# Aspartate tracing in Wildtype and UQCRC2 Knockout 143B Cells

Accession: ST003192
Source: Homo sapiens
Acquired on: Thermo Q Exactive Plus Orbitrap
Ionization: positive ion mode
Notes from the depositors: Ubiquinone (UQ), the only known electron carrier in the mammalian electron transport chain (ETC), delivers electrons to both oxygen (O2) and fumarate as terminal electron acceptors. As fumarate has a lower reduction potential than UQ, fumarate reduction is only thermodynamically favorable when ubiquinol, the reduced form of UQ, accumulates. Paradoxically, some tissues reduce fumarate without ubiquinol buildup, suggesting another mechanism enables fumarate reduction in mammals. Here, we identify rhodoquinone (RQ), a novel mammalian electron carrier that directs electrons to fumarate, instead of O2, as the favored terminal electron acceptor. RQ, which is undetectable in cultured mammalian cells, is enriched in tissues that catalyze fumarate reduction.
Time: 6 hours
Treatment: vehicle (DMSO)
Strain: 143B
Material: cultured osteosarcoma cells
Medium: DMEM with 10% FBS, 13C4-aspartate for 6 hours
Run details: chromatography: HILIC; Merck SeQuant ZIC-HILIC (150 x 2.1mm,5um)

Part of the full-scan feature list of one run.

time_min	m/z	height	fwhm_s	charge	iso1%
3.80	144.982	3.3e6	6	-	-
3.83	232.154	3.6e6	28	1	11
3.85	88.022	7.2e5	198	-	-
3.88	123.055	2.3e6	7	-	-
3.90	171.113	1.6e6	42	-	-
3.90	150.112	3.5e5	23	-	-
3.93	146.980	1.6e6	16	-	-
3.93	271.074	8.1e5	23	-	-
3.93	279.093	6.5e5	29	-	-
3.93	157.079	5.9e5	12	-	-
3.93	185.111	3.9e5	25	-	-
3.97	155.154	2.1e6	6	-	-
4.00	130.159	2.4e6	7	-	-
4.07	88.076	8.2e6	6	-	-
4.10	130.159	2.3e6	9	-	-
4.14	100.112	1.6e6	17	-	-
4.14	268.104	5.0e5	19	1	11
4.22	88.076	8.2e6	9	-	-
4.27	123.055	2.3e6	23	-	-
4.27	171.113	1.8e6	23	-	-
4.27	113.108	1.1e6	41	-	-
4.27	222.116	4.0e5	22	-	-
4.29	171.149	8.4e6	78	-	-
4.29	88.076	8.4e6	19	-	-
4.29	130.159	2.4e6	7	-	-
4.31	118.086	1.1e6	44	-	-
4.34	79.022	7.9e6	7	-	-
4.36	123.055	2.2e6	7	-	-
4.39	130.159	2.4e6	16	-	-
4.41	144.982	2.0e6	10	-	-
4.41	157.079	5.0e5	12	-	-
4.46	136.062	5.7e5	19	-	-
4.48	74.097	7.7e6	32	-	-
4.48	100.112	1.7e6	13	-	-
4.48	114.066	1.6e6	6	-	-
4.48	120.081	9.7e5	6	-	-
4.48	220.109	6.1e5	14	-	-
4.48	258.170	3.0e5	13	-	-
4.53	74.097	6.9e6	4	-	-
4.53	243.103	7.5e5	23	-	-
4.53	203.110	5.3e5	23	-	-
4.53	246.114	3.1e5	23	1	16
4.55	114.066	5.5e6	6	-	-
4.55	220.129	5.4e5	26	-	-
4.55	220.127	3.9e5	27	-	-
4.58	120.081	6.8e6	6	1	8
4.58	90.055	8.1e5	23	-	-
4.60	220.118	9.4e7	25	1	10
4.60	242.100	7.6e6	23	-	-
4.60	202.107	5.2e6	25	-	-
4.60	184.097	2.4e6	23	1	12
4.60	218.139	1.7e6	19	1	12
4.60	221.115	4.2e5	23	-	-
4.63	103.055	1.0e6	6	-	-
4.63	258.074	6.3e5	26	-	-
4.65	74.097	7.5e6	16	-	-
4.65	130.159	2.4e6	12	-	-
4.67	114.066	9.9e6	14	1	5
4.67	118.086	1.2e6	23	-	-
4.67	113.108	1.2e6	20	-	-
4.70	98.984	1.8e6	10	-	-
4.72	118.065	1.3e6	9	-	-
4.79	171.149	8.5e6	38	-	-
4.79	100.112	1.7e6	36	-	-
4.82	103.054	3.8e6	20	1	11
4.84	120.081	4.6e7	17	1	7
4.84	166.086	3.8e7	19	1	10
4.84	121.084	4.0e6	12	1	4
4.84	171.113	2.1e6	33	-	-
4.84	118.065	1.9e6	14	1	11
4.84	88.022	7.6e5	13	-	-
4.84	149.060	7.1e5	19	1	10
4.84	91.055	6.3e5	27	-	-
4.84	131.049	5.6e5	17	1	12
4.84	107.049	3.4e5	22	-	-
4.87	144.982	1.9e6	14	-	-
4.87	92.037	3.8e5	207	-	-
4.89	130.159	2.3e6	7	-	-
4.92	171.113	2.0e6	10	-	-
4.94	88.022	7.0e5	10	-	-
4.94	86.060	3.0e5	35	-	-
5.01	88.076	8.3e6	12	-	-
5.06	130.159	2.4e6	17	-	-
5.06	113.108	1.2e6	32	-	-
5.08	74.097	7.3e6	45	-	-
5.13	276.195	3.6e5	209	-	-
5.16	215.154	2.9e6	9	1	15
5.16	155.154	2.5e6	9	1	11
5.16	144.982	1.4e6	48	-	-
5.16	243.185	7.1e5	9	-	-
5.18	86.097	8.8e5	10	-	-
5.23	114.092	8.3e5	32	-	-
5.23	239.139	5.3e5	54	-	-
5.25	88.076	8.2e6	9	-	-
5.25	123.055	2.5e6	33	-	-
5.25	130.159	2.3e6	9	-	-
5.25	104.071	5.0e5	154	-	-
5.28	113.108	1.2e6	10	-	-
5.30	88.022	7.0e5	20	-	-
5.30	112.051	4.5e5	16	-	-
5.35	86.097	1.1e7	6	1	3
5.42	212.095	3.3e7	151	1	8
5.45	88.076	7.6e6	6	-	-
5.45	171.113	2.5e6	90	-	-
5.47	86.097	1.8e7	19	-	-
5.47	183.186	3.5e5	7	-	-
5.50	215.154	2.9e6	4	1	16
5.50	243.185	6.4e5	4	1	21
5.50	185.111	2.9e5	6	-	-
5.54	114.092	7.4e5	22	-	-
5.57	123.055	2.4e6	30	-	-
5.57	445.164	5.1e5	36	1	18
5.59	204.123	1.8e7	14	1	10
5.59	104.071	6.5e5	39	-	-
5.62	79.022	3.2e6	59	-	-
5.64	88.076	8.6e6	7	-	-
5.64	130.159	2.6e6	25	-	-
5.64	215.154	1.9e6	12	-	-
5.64	113.108	1.3e6	12	-	-
5.64	243.185	4.7e5	10	-	-
5.64	162.076	4.6e5	14	-	-
5.64	183.186	2.9e5	10	-	-
5.66	194.084	3.5e5	70	-	-
5.71	74.097	7.9e6	17	1	5
5.74	86.097	2.5e7	6	1	7
5.74	157.079	4.3e5	10	-	-
5.76	132.102	3.7e7	33	1	7
5.76	74.097	7.7e6	12	-	-
5.76	219.097	1.9e6	16	1	11
5.76	88.022	6.1e5	9	-	-
5.76	241.079	4.8e5	16	1	10
5.76	104.053	4.4e5	6	-	-
5.79	86.097	2.7e7	10	1	6
5.79	239.106	1.2e6	14	1	10
5.79	184.060	3.4e5	14	1	10
5.86	118.086	3.5e7	16	1	0
5.86	119.090	1.8e6	16	1	7
5.91	130.159	2.7e6	9	-	-
5.93	150.058	1.9e7	14	1	6
5.93	133.032	7.8e6	14	1	6
5.93	104.053	2.6e6	13	1	5
5.93	102.055	4.2e5	16	-	-
5.98	144.081	2.9e5	17	1	14
6.00	188.070	9.5e6	17	1	11
6.00	205.097	4.4e6	17	1	12
6.00	130.159	2.8e6	6	-	-
6.00	123.055	2.6e6	6	-	-
6.00	100.112	1.9e6	65	-	-
6.03	146.060	6.3e5	17	-	-
6.05	88.076	9.0e6	7	1	5
6.05	104.053	1.6e6	9	-	-
6.07	130.050	8.4e5	33	-	-
6.07	119.086	4.4e5	51	-	-
6.10	189.087	9.7e5	16	1	7
6.10	131.086	7.9e5	117	-	-
6.15	88.076	9.2e6	9	1	5
6.15	74.097	8.7e6	10	-	-
6.15	123.055	2.7e6	9	-	-
6.15	149.023	1.3e6	35	-	-
6.20	220.118	3.1e5	6	-	-
6.22	171.149	7.9e6	7	-	-
6.27	113.108	1.5e6	38	-	-
6.27	215.154	1.4e6	10	1	15
6.27	104.107	4.7e5	10	-	-
6.27	157.079	3.8e5	10	-	-
6.27	243.185	3.4e5	10	-	-
6.32	74.097	9.0e6	15	-	-
6.32	139.050	1.3e6	17	1	7
6.34	144.982	1.7e6	39	-	-
6.34	146.980	7.7e5	55	-	-
6.37	123.040	6.7e5	52	1	15
6.39	88.076	8.9e6	9	-	-
6.39	171.149	8.0e6	9	-	-
6.39	130.159	2.6e6	9	-	-
6.39	98.985	1.6e6	9	-	-
6.39	203.139	3.1e5	16	1	11
6.41	123.055	2.6e6	9	-	-
6.41	100.112	1.8e6	9	-	-
6.41	114.092	7.6e5	60	-	-
6.41	194.117	5.2e5	254	-	-
6.46	72.081	3.5e6	6	1	10
6.49	74.097	9.2e6	6	-	-
6.49	98.984	1.6e6	28	-	-
6.51	72.081	9.8e6	4	1	4
6.51	88.076	8.9e6	16	-	-
6.51	130.159	2.7e6	13	-	-
6.51	123.055	2.5e6	6	-	-
6.51	79.022	2.0e6	35	-	-
6.51	100.112	1.8e6	6	-	-
6.51	129.102	8.9e5	16	1	8
6.51	104.071	8.6e5	52	-	-
6.51	95.061	4.0e5	39	-	-
6.51	187.108	3.2e5	22	-	-
6.54	215.154	1.1e6	12	1	13
6.54	119.086	4.4e5	10	-	-
6.56	113.108	4.1e6	29	1	6
6.58	130.086	3.4e5	23	-	-
6.61	118.086	2.1e7	16	1	6
6.61	74.097	9.6e6	22	-	-
6.66	72.081	1.3e7	12	1	5
